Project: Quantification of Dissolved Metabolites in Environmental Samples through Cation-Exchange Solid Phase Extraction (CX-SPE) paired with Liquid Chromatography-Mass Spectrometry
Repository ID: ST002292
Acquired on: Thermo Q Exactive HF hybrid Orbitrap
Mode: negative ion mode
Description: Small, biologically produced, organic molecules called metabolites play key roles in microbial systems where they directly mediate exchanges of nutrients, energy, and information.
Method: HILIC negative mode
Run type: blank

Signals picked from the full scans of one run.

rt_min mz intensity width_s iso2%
12.72 129.018 6.7e4 17 -
12.74 114.935 9.5e4 10 -
12.75 141.000 1.4e5 36 -
12.75 175.024 1.0e5 43 -
12.75 226.995 6.2e4 14 -
12.79 102.027 1.1e5 10 -
12.79 143.026 6.4e4 9 -
12.80 118.941 6.1e4 29 -
12.80 138.941 4.3e4 160 -
12.82 61.996 2.8e5 4 -
12.82 120.037 1.2e5 12 -
12.82 61.027 5.0e4 6 -
12.84 170.009 4.9e4 13 -
12.86 61.001 2.2e5 6 -
12.86 192.998 1.1e5 9 -
12.87 122.035 2.5e5 13 -
12.89 232.991 5.2e4 9 -
12.89 198.004 4.3e4 24 -
12.94 141.000 1.3e5 13 -
12.96 194.906 3.5e5 7 -
12.96 122.035 2.3e5 10 -
12.96 146.965 2.2e5 96 -
12.96 134.894 9.6e4 4 -
12.96 117.928 8.1e4 8 -
12.96 417.976 5.0e4 79 -
12.96 272.884 4.9e4 6 -
12.97 145.014 8.1e4 18 -
12.97 212.131 5.6e4 7 -
12.99 334.897 2.4e5 93 -
12.99 195.906 5.4e4 9 -
13.00 144.975 1.7e5 176 -
13.00 139.006 1.4e5 12 -
13.00 139.937 4.9e4 15 -
13.02 244.906 1.0e5 110 -
13.07 114.935 1.0e5 16 -
13.08 294.904 2.9e5 99 -
13.08 61.017 6.9e4 13 -
13.10 91.021 1.3e5 324 -
13.12 191.019 5.8e4 20 -
13.14 166.957 1.8e5 195 -
13.14 101.980 5.3e4 67 -
13.14 102.055 4.6e4 19 -
13.15 141.000 1.3e5 32 -
13.15 227.104 5.2e4 26 -
13.15 79.029 4.2e4 14 -
13.15 506.833 4.2e4 16 -
13.19 122.035 3.2e5 8 -
13.19 116.024 1.1e5 18 -
13.19 76.003 7.0e4 28 -
13.19 104.024 4.9e4 24 -
13.19 76.987 4.9e4 29 -
13.19 94.040 4.4e4 45 -
13.19 176.082 4.3e4 72 -
13.19 137.046 4.1e4 47 -
13.25 212.131 7.0e4 22 -
13.25 118.951 5.7e4 70 -
13.25 428.851 5.2e4 29 -
13.25 134.864 4.7e4 12 -
13.27 188.939 3.6e5 168 -
13.27 61.017 8.8e4 3 -
13.27 416.843 6.1e4 14 -
13.27 94.004 5.6e4 10 -
13.27 483.948 4.5e4 8 -
13.28 114.935 1.1e5 9 -
13.28 161.083 8.0e4 19 -
13.28 78.958 6.6e4 78 -
13.28 109.941 5.2e4 22 -
13.30 377.984 7.7e4 63 -
13.30 61.036 4.9e4 8 -
13.32 61.027 6.1e4 45 -
13.33 163.024 1.6e5 34 -
13.33 125.899 8.0e4 34 -
13.33 350.871 6.5e4 93 -
13.33 160.949 5.3e4 9 -
13.33 180.926 5.3e4 33 -
13.35 122.967 3.5e5 193 -
13.35 139.006 1.4e5 52 -
13.35 78.918 7.5e4 94 -
13.35 74.961 4.6e4 142 -
13.36 115.003 1.9e5 30 -
13.36 158.047 7.6e4 10 -
13.36 115.029 5.1e4 11 -
13.38 90.009 2.6e5 5 -
13.38 160.051 1.2e5 20 -
13.38 89.013 1.0e5 6 -
13.38 237.090 5.0e4 36 -
13.38 176.057 4.9e4 29 -
13.38 226.074 4.5e4 7 -
13.38 117.045 4.3e4 10 -
13.41 227.100 4.3e4 29 -
13.43 114.935 1.0e5 8 -
13.45 193.035 4.3e4 35 -
13.48 181.014 1.9e5 17 -
13.48 216.981 4.3e4 23 -
13.50 310.878 9.2e4 95 -
13.50 339.201 5.4e4 27 -
13.53 61.996 2.5e5 8 -
13.53 107.986 8.5e4 12 -
13.53 212.134 6.5e4 19 -
13.54 114.935 1.1e5 7 -
